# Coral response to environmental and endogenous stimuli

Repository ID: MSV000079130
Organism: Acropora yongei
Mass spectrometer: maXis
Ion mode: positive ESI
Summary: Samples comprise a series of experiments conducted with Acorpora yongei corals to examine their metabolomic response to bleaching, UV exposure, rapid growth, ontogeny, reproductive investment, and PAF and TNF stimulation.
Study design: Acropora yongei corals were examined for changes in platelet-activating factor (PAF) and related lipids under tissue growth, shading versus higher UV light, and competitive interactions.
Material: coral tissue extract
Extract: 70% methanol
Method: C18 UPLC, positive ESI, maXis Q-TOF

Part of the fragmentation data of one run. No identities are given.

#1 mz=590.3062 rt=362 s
145.097 8
146.982 70
157.104 8
184.074 11
223.095 8
385.273 22
386.273 15
405.302 13
406.303 8
407.258 52
408.253 17
409.259 10
531.249 100
532.250 22

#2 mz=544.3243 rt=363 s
123.075 7
137.056 8
167.009 8
184.073 100
185.077 25
186.078 14
288.118 8
327.984 8
333.155 7
362.917 7
388.210 7
442.532 7
483.239 19
484.240 12

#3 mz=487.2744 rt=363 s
144.070 80
185.041 83
233.112 95
246.923 94
250.108 85
253.138 77
266.082 100
269.035 79
312.965 86
316.800 76
358.872 97
430.797 88
447.364 97
477.141 80

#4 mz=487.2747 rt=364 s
104.109 66
216.925 61
238.949 61
284.100 89
299.716 67
319.150 75
335.215 68
358.936 69
375.194 72
388.340 71
421.276 64
431.256 73
474.796 67
485.273 100

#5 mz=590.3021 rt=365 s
104.107 48
146.982 15
184.072 14
240.187 9
385.274 18
393.073 10
397.818 11
407.260 20
408.259 12
423.300 9
531.250 100
532.252 47
533.261 9
550.293 10

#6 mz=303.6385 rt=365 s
112.991 80
124.998 33
149.031 46
150.041 27
162.946 30
184.073 100
192.960 36
193.082 36
198.967 33
212.237 45
213.243 38
228.976 35
240.097 59
265.142 31

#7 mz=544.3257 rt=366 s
104.037 3
104.107 30
105.107 6
125.001 9
144.097 4
184.074 100
185.076 16
203.144 3
227.071 3
258.107 5
289.131 4
451.488 3
484.241 5
526.321 6

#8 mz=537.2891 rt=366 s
119.086 50
149.097 46
158.966 44
185.046 46
203.146 53
251.104 42
259.076 100
277.134 48
281.106 42
325.205 42
392.352 55
432.262 46
483.301 42
535.229 48

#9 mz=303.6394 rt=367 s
104.105 45
112.992 58
120.093 30
131.086 31
156.980 30
158.039 32
166.062 35
184.073 100
191.039 51
210.964 48
212.239 52
213.050 30
240.111 57
283.124 31

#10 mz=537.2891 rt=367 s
139.070 76
172.120 81
185.046 91
221.084 80
268.941 86
293.206 73
326.146 100
349.152 73
375.246 89
413.373 77
419.294 86
433.326 81
476.217 73
489.150 89

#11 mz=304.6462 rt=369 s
104.106 72
124.999 57
136.934 64
158.038 50
161.035 50
162.946 73
170.021 47
175.098 44
180.954 100
181.026 71
184.073 64
192.107 45
212.238 58
240.098 68

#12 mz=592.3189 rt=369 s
104.107 21
146.982 100
207.995 16
209.000 12
281.119 11
331.258 13
387.287 27
405.299 15
409.273 34
410.274 10
418.307 17
531.243 19
533.258 49
534.264 18

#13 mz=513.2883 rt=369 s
104.104 88
107.085 82
109.101 95
121.063 88
137.066 89
155.065 86
184.072 85
235.061 82
251.946 100
275.045 88
325.158 88
426.841 85
441.253 100
484.289 88

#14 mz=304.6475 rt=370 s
112.987 54
124.999 95
130.024 42
131.100 38
136.935 39
159.115 37
184.074 100
189.044 40
212.228 62
216.978 40
224.070 37
226.018 44
240.103 58
277.119 38

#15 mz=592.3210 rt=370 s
146.981 100
151.076 11
158.071 10
208.003 22
387.290 21
391.212 10
409.271 11
410.285 11
437.198 11
483.085 11
533.257 65
534.268 15
535.296 13
590.384 12

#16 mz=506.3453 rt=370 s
104.107 98
107.969 15
109.096 15
124.999 14
133.106 15
184.074 100
295.233 15
303.143 16
335.189 15
384.042 14
405.792 15
417.302 16
424.841 17
506.348 18

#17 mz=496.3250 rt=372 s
125.093 17
180.042 16
184.069 100
185.075 18
213.076 16
221.149 16
235.134 15
239.161 15
249.177 15
251.192 16
259.123 17
293.911 15
349.267 29
494.269 17

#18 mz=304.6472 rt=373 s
112.992 100
118.925 46
130.995 43
135.924 60
181.034 43
184.075 75
192.074 45
198.966 50
210.964 53
212.239 75
221.161 54
240.102 64
250.096 45
266.110 55

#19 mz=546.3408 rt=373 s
98.986 15
125.002 21
135.127 16
184.074 100
185.067 16
186.079 15
278.137 16
405.848 13
419.224 13
431.856 15
478.351 17
479.784 13
489.330 13
528.284 15

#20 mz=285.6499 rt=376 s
115.012 76
119.085 80
149.013 79
152.944 75
154.036 87
156.924 73
163.135 71
180.959 71
181.081 77
184.074 100
203.001 72
203.106 76
215.903 77
265.907 77

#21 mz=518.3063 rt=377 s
104.105 83
123.117 13
146.981 25
313.275 46
314.276 13
333.170 13
335.254 17
367.725 13
415.219 18
436.982 14
457.120 13
459.248 100
460.248 28
518.311 18

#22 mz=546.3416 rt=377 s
104.106 24
105.113 32
118.968 18
121.101 15
129.054 16
132.986 17
184.074 100
203.180 18
280.148 15
280.932 15
333.159 16
485.264 17
529.337 26
546.348 26

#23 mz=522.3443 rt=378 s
136.931 6
174.157 6
184.074 100
236.151 22
363.246 6
379.237 8
385.225 5
404.367 6
406.294 7
453.312 6
462.348 6
463.341 6
504.370 8
514.904 9

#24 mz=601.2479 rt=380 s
137.024 61
152.047 88
198.967 57
211.128 65
273.043 58
289.005 100
293.181 71
300.019 75
330.929 71
337.207 62
343.120 57
350.891 61
376.892 63
543.292 75

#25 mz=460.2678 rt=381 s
120.965 20
146.001 10
162.942 4
164.014 4
176.992 78
192.957 6
195.005 8
266.287 6
331.150 4
337.272 24
338.269 5
399.227 21
417.237 100
418.243 28

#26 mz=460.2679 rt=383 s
120.965 8
145.998 6
176.993 63
195.004 12
210.969 5
228.977 5
266.278 5
337.268 25
399.224 5
400.248 5
417.238 100
418.240 31
419.235 6
452.224 6

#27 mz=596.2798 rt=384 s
110.019 5
110.109 4
120.966 19
146.982 13
184.073 8
207.999 100
209.003 4
299.114 4
369.224 4
389.305 52
390.311 9
411.289 10
509.262 8
510.263 4

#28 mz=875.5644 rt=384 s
149.044 8
266.284 11
270.979 6
285.293 8
420.282 10
438.298 100
439.301 36
440.302 9
443.238 6
445.285 8
491.208 7
525.430 6
531.240 6
706.807 6

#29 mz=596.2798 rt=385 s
120.967 11
125.060 5
146.982 20
184.077 7
207.999 100
244.049 6
313.290 5
369.218 6
389.304 27
390.310 13
411.284 6
412.284 8
509.269 6
535.288 9

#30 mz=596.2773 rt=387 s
104.112 10
120.965 9
146.982 15
184.074 14
208.000 100
208.989 9
242.138 9
326.876 9
385.288 12
389.305 20
411.290 11
535.280 10
536.276 15
594.345 11

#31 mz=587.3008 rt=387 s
106.067 98
149.100 94
171.100 86
172.117 85
184.073 95
307.215 74
317.251 77
326.085 73
357.156 88
453.961 82
466.767 100
510.133 77
534.391 79
567.280 76

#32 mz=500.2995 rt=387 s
106.065 75
124.076 100
125.079 22
151.153 14
153.077 16
181.028 43
182.026 14
204.043 45
205.044 19
260.066 18
292.892 14
302.919 19
329.656 35
445.275 14

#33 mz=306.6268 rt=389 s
104.108 22
109.101 17
119.085 17
136.045 19
136.930 88
139.032 17
154.943 30
172.951 24
184.074 27
186.024 17
192.956 100
210.966 60
216.987 20
228.979 24

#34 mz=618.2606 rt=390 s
131.075 18
211.977 14
216.988 26
377.050 12
404.346 13
462.185 16
513.231 56
514.236 20
530.244 18
531.245 100
532.251 37
533.310 13
545.238 13
618.266 14

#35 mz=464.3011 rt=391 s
155.063 20
156.011 19
216.963 19
217.148 19
276.165 19
292.299 100
293.298 58
310.308 54
315.233 19
390.285 21
404.282 21
461.333 29
462.390 20
464.298 21

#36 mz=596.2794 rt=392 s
143.987 18
189.986 27
208.001 37
209.003 16
251.170 17
396.232 17
412.305 18
420.831 16
477.229 20
491.244 28
492.263 19
509.264 100
510.266 56
520.841 16

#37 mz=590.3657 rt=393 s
104.106 15
123.042 17
184.073 100
186.084 16
262.927 15
301.113 16
336.250 14
389.306 16
405.311 14
407.309 30
417.355 18
430.256 14
508.219 14
572.366 19

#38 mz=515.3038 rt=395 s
107.965 77
109.064 71
159.069 65
184.067 67
193.190 70
203.070 58
222.088 74
225.076 55
332.866 57
359.137 74
373.285 61
386.007 58
454.801 61
459.298 100

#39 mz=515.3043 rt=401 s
249.181 75
253.146 71
255.049 64
267.136 100
355.165 83
363.074 78
410.288 64
413.256 67
432.833 71
457.249 64
472.226 72
473.355 62
478.975 68
499.398 82

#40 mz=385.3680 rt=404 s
121.031 19
167.045 20
169.083 18
193.041 21
213.038 16
224.941 17
231.172 18
235.021 20
251.157 21
309.168 19
322.315 17
324.326 100
325.329 62
342.185 19

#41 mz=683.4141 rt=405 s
175.095 100
237.097 72
261.148 69
307.158 63
365.275 71
368.145 81
388.214 73
396.144 64
396.338 67
413.190 87
473.219 87
521.208 88
569.759 65
587.308 63

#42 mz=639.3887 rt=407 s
150.049 75
181.085 100
209.003 70
291.239 84
301.137 72
329.216 71
355.135 67
361.237 72
367.207 85
401.291 100
421.305 67
488.758 79
556.138 71
637.416 75

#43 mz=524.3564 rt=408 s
104.107 29
125.002 7
184.075 100
184.123 2
185.077 11
193.088 2
219.100 2
258.111 6
269.236 2
341.309 6
359.153 2
413.184 2
478.370 2
506.369 8

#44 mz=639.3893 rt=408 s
207.054 65
208.002 65
249.185 63
252.213 64
279.131 100
282.008 65
293.220 86
295.111 75
319.233 74
333.186 77
348.830 75
380.285 65
461.849 71
507.279 67

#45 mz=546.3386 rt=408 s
104.106 53
105.109 7
146.983 7
207.992 4
270.318 5
341.307 11
342.303 8
377.253 4
390.809 5
461.267 7
470.287 5
487.282 100
488.282 21
489.283 10

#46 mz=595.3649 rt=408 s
111.119 83
121.099 88
177.090 82
300.210 100
302.154 83
305.175 93
313.160 87
335.120 100
351.218 92
377.276 87
418.081 83
505.233 90
592.371 83
593.368 87

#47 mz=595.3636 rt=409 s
151.150 100
184.067 92
220.930 81
257.100 97
301.145 94
315.163 82
335.175 81
350.199 94
376.128 81
394.867 82
440.176 81
442.894 92
463.145 81
593.442 89

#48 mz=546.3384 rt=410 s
104.107 48
146.982 15
184.071 20
185.081 10
204.041 14
209.115 14
270.318 14
282.031 11
341.305 28
443.255 16
461.264 38
487.276 100
488.287 27
489.308 19

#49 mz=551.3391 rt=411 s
104.104 12
123.040 11
166.092 10
173.100 11
184.074 100
293.277 11
335.211 10
352.212 11
377.256 11
406.864 11
462.280 22
489.313 15
548.296 15
549.361 14

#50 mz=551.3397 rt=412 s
97.106 57
177.090 49
184.071 100
185.070 53
215.056 56
252.076 55
270.157 48
319.221 52
350.828 53
413.244 49
461.261 55
473.342 49
477.343 48
532.347 50

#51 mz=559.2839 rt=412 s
133.104 16
145.100 17
163.143 14
173.142 15
195.003 100
204.044 18
230.029 16
263.066 14
263.160 15
280.912 16
352.877 14
365.304 42
366.308 16
382.973 14

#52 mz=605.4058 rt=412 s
147.121 14
184.075 100
225.127 14
262.940 14
333.930 13
334.240 18
342.307 15
349.227 14
351.152 13
373.835 14
462.477 18
483.362 14
511.226 16
605.412 47

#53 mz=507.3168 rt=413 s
123.120 53
163.095 52
198.056 50
237.105 100
265.140 51
301.137 54
303.948 50
307.180 51
310.376 50
347.307 57
371.169 87
377.271 52
445.377 62
505.330 79

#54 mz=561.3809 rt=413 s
123.122 61
150.979 50
155.009 43
165.096 47
255.122 51
297.254 50
309.917 55
317.212 46
331.919 45
365.184 59
365.304 100
372.182 49
389.216 48
461.335 44

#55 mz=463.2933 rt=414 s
110.103 68
123.078 62
141.051 100
166.092 61
215.092 63
235.131 66
240.888 77
312.322 72
347.266 62
377.190 67
389.310 70
391.245 63
399.245 74
439.233 68

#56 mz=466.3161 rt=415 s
124.997 10
294.314 100
295.318 20
296.326 13
312.321 24
313.328 14
329.877 11
349.111 9
356.126 9
392.295 10
399.825 9
448.325 10
463.303 12
464.307 20

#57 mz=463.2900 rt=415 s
98.986 10
121.066 9
136.930 7
153.057 8
155.009 12
170.110 8
185.075 8
199.102 8
294.316 100
312.327 29
313.329 8
391.315 7
392.287 10
415.305 7

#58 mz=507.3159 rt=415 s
104.106 87
123.045 66
137.059 56
142.057 61
149.029 57
184.071 100
185.992 61
195.090 63
308.088 56
308.871 58
319.150 73
337.061 77
439.934 59
449.239 93

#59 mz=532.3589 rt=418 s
104.107 44
105.108 5
135.078 5
146.979 14
154.007 5
155.073 4
203.996 5
205.991 5
294.314 6
316.117 5
317.130 4
473.301 100
474.306 31
475.311 9

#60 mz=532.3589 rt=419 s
104.107 48
204.004 11
218.985 11
221.122 8
251.119 8
324.107 12
387.200 8
417.266 8
444.352 8
463.273 9
473.297 100
474.251 9
474.302 31
497.326 9

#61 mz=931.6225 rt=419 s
104.102 7
107.965 7
301.897 6
381.197 7
448.325 11
466.185 6
466.328 100
466.393 10
467.330 23
468.337 11
468.879 8
533.360 7
546.312 8
841.149 7

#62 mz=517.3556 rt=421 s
107.083 95
163.069 77
179.111 100
193.076 84
253.136 89
319.210 79
335.842 89
404.823 97
418.291 81
421.018 90
455.284 81
455.314 77
459.340 90
515.349 100

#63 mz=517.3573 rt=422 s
115.076 99
226.958 83
243.213 80
288.136 97
324.118 77
325.158 83
333.233 78
340.894 84
369.166 78
373.246 83
398.250 88
417.292 100
419.310 87
456.300 81

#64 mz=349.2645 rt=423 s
109.064 10
119.085 9
123.081 24
127.073 5
136.093 4
136.933 6
149.133 7
161.137 6
166.131 4
179.143 100
180.146 21
234.902 4
293.207 7
294.219 5

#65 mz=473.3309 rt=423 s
101.058 48
200.956 49
206.950 49
237.929 47
288.126 59
288.183 53
316.238 56
347.247 62
368.012 64
399.236 49
411.243 100
419.326 52
457.342 69
471.283 51

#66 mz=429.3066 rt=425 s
123.120 59
145.107 85
164.920 82
169.047 63
184.067 80
185.086 100
228.177 61
261.892 59
311.293 76
313.124 53
364.865 58
370.866 55
371.249 61
373.261 76

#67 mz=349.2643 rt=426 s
94.984 10
95.085 11
123.080 100
124.085 17
133.102 10
136.080 10
147.115 22
149.094 10
153.136 11
179.144 45
261.217 10
275.201 20
293.211 64
331.261 12

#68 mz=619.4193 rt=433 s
133.090 100
170.081 64
259.201 78
274.073 73
292.896 68
303.140 71
350.899 64
418.854 65
426.176 71
450.355 78
451.141 64
466.908 73
515.330 79
531.240 81

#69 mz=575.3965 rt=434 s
137.098 66
169.050 63
173.019 79
209.083 60
227.120 73
272.080 65
288.920 100
299.155 67
357.167 64
373.196 60
389.306 63
420.876 63
445.322 77
457.329 68

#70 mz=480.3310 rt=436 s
104.110 21
175.149 18
205.148 17
237.079 20
251.126 18
265.136 23
308.328 100
309.337 16
326.339 49
327.362 18
351.171 19
375.287 17
390.336 22
462.336 19

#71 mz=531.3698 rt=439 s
106.062 78
148.131 50
193.082 69
205.117 58
245.033 78
253.101 63
260.076 66
310.927 64
347.136 57
395.971 57
473.304 100
482.369 55
487.326 66
529.374 52

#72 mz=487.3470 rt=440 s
195.007 21
202.164 20
254.052 24
277.150 24
315.146 23
367.197 100
368.202 23
369.226 20
385.215 24
386.223 23
400.877 21
411.139 20
417.170 25
421.199 19

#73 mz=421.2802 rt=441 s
126.099 14
137.133 19
163.077 14
221.111 13
267.048 15
289.131 14
309.137 15
331.299 15
332.183 13
332.209 13
385.271 15
386.283 13
403.286 100
404.279 16

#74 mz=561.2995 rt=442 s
195.004 100
197.015 14
237.230 8
294.280 7
315.131 8
319.887 9
367.321 40
368.325 9
373.193 9
407.290 7
425.266 13
453.821 9
461.241 7
559.314 7

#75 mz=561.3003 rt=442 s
115.035 9
171.035 9
195.003 100
196.002 8
197.007 12
285.188 8
288.921 15
330.886 9
357.186 8
367.320 45
368.324 26
369.339 10
426.283 8
561.306 7

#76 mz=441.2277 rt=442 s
123.084 63
138.063 78
195.104 100
204.058 91
235.125 72
249.926 75
269.297 64
277.093 70
281.136 87
287.057 97
315.121 91
329.114 81
336.864 75
367.200 90

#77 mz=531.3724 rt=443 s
132.996 72
135.042 71
236.896 72
239.975 65
295.952 85
342.270 56
374.216 57
384.870 62
389.161 100
391.182 88
431.273 59
474.282 60
515.374 72
529.315 60

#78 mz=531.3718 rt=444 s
162.922 89
165.022 65
177.111 81
181.077 81
233.131 78
269.232 67
324.893 72
326.815 71
387.283 100
412.730 67
425.733 71
443.355 67
446.125 69
490.274 90

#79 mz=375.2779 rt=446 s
105.073 12
109.068 15
111.076 14
118.970 11
123.081 21
125.091 13
126.100 14
175.109 11
178.135 14
179.143 100
212.032 14
294.912 16
301.217 12
312.909 13

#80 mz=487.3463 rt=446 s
122.095 100
201.050 78
209.112 74
301.144 78
312.290 85
317.137 82
321.244 89
347.221 74
350.861 83
377.105 91
389.876 97
426.299 75
457.291 83
471.318 86

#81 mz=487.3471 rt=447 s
123.113 69
149.135 100
219.096 65
224.130 72
265.071 69
285.090 87
294.935 72
303.167 62
319.171 77
357.109 67
389.278 73
464.300 85
469.400 82
471.331 79

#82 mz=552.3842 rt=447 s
104.105 41
124.073 19
167.101 15
184.073 100
217.098 16
262.917 21
265.152 22
328.871 16
353.119 16
369.343 16
421.291 15
490.356 15
498.271 17
550.421 16

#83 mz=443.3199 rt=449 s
169.104 99
180.948 69
181.028 71
183.042 77
183.099 65
185.078 69
192.960 85
235.131 75
260.879 63
282.177 100
331.128 65
363.255 72
397.278 78
427.310 68

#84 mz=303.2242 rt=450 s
91.054 41
105.070 63
107.084 31
119.086 100
121.100 77
131.085 44
133.100 79
145.101 49
147.117 68
149.139 38
157.108 34
161.132 56
173.129 39
175.148 62

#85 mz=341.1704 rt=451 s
119.087 100
123.051 57
141.069 57
147.045 76
153.019 82
165.023 88
179.035 75
211.064 82
221.054 59
253.132 57
278.124 57
283.098 81
322.243 56
339.177 60

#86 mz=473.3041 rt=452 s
97.063 13
119.016 13
145.104 15
175.122 13
179.105 13
189.137 14
221.161 13
303.236 29
341.179 100
342.178 46
343.209 13
351.055 14
359.190 17
471.226 17

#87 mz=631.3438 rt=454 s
119.087 40
121.102 36
125.095 38
157.105 39
161.100 44
171.117 41
181.102 54
185.095 38
199.111 44
211.149 100
227.143 37
235.146 40
319.206 63
337.183 38

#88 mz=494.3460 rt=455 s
142.029 11
155.012 19
206.942 9
293.203 8
322.345 100
322.391 8
323.349 34
340.355 19
341.364 19
374.852 9
420.024 8
420.327 8
432.138 8
477.352 12

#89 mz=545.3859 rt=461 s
107.969 49
151.074 61
184.067 69
219.100 49
249.118 100
285.134 74
333.868 65
335.215 51
352.862 59
389.263 50
409.171 66
459.344 47
483.357 49
531.362 59

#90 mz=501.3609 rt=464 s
107.084 72
135.005 82
158.963 95
163.075 66
185.062 80
210.906 96
226.951 100
274.139 61
311.173 62
331.277 72
351.279 73
387.310 69
427.225 68
499.340 68

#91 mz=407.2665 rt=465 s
107.963 19
123.038 20
147.080 21
169.052 21
179.074 25
211.097 20
217.994 19
281.174 23
295.151 100
296.159 30
344.944 21
345.203 20
351.179 18
405.216 18
